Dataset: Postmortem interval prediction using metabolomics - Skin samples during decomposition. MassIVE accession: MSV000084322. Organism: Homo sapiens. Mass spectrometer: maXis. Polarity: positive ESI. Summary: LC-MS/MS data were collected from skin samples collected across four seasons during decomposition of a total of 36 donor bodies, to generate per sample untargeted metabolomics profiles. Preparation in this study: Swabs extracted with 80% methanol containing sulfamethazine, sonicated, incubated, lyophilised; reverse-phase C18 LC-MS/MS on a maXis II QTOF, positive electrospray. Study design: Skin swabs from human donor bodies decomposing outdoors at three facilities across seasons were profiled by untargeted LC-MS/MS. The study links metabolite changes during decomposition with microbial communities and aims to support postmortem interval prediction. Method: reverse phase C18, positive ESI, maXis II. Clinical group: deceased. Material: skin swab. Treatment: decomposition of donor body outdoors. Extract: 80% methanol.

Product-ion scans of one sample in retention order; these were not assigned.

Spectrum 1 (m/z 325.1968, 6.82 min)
<m_z>98.988 169.104 186.220 219.217 233.019 249.215 259.233 269.131 323.248 325.198</m_z>
<ab>13 5 5 4 5 5 6 5 4 100</ab>

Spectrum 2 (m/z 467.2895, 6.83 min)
<m_z>227.199 228.198 230.201 233.081 255.232 256.245 277.210 465.252 465.281 465.362</m_z>
<ab>100 21 9 10 47 9 11 9 9 11</ab>

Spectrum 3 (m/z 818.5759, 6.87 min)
<m_z>133.089 177.113 255.228 256.230 387.309 757.451 757.532 758.467 758.541 818.586</m_z>
<ab>3 3 100 14 2 2 16 3 4 21</ab>

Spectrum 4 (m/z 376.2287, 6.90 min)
<m_z>95.086 174.070 196.083 209.045 227.199 233.066 255.233 271.143 277.061 277.103</m_z>
<ab>25 26 42 30 99 100 96 29 48 31</ab>

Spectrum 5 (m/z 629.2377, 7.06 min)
<m_z>175.151 255.229 261.110 305.148 337.096 409.124 410.140 507.209 627.385 629.235</m_z>
<ab>4 9 26 4 6 16 7 6 5 100</ab>

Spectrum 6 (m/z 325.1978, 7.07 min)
<m_z>95.087 98.988 121.053 161.138 181.146 201.065 227.208 266.255 308.260 325.197</m_z>
<ab>10 23 6 6 6 7 7 6 11 100</ab>

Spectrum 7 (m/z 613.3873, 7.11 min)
<m_z>113.068 183.178 199.132 212.131 261.111 262.109 268.176 475.228 611.422 613.389</m_z>
<ab>2 3 6 2 37 6 2 4 3 100</ab>

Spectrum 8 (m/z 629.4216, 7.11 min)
<m_z>227.197 277.222 281.174 287.132 289.198 321.127 325.195 627.353 627.414 629.417</m_z>
<ab>15 13 11 15 12 11 30 12 20 100</ab>

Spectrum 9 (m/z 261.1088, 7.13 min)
<m_z>155.183 227.174 261.108</m_z>
<ab>7 4 100</ab>

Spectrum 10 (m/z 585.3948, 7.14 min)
<m_z>227.142 233.079 237.188 255.225 257.236 291.196 412.279 583.262 583.378 585.393</m_z>
<ab>17 48 13 13 16 12 13 17 31 100</ab>

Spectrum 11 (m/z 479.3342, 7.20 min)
<m_z>167.069 177.132 207.100 221.079 221.115 319.217 325.204 337.245 477.289 477.340</m_z>
<ab>48 32 59 36 100 35 77 32 30 29</ab>

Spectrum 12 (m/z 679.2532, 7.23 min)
<m_z>98.987 171.138 337.104 338.100 351.266 365.129 366.135 677.229 677.439 677.486</m_z>
<ab>9 14 52 10 14 100 15 7 14 47</ab>
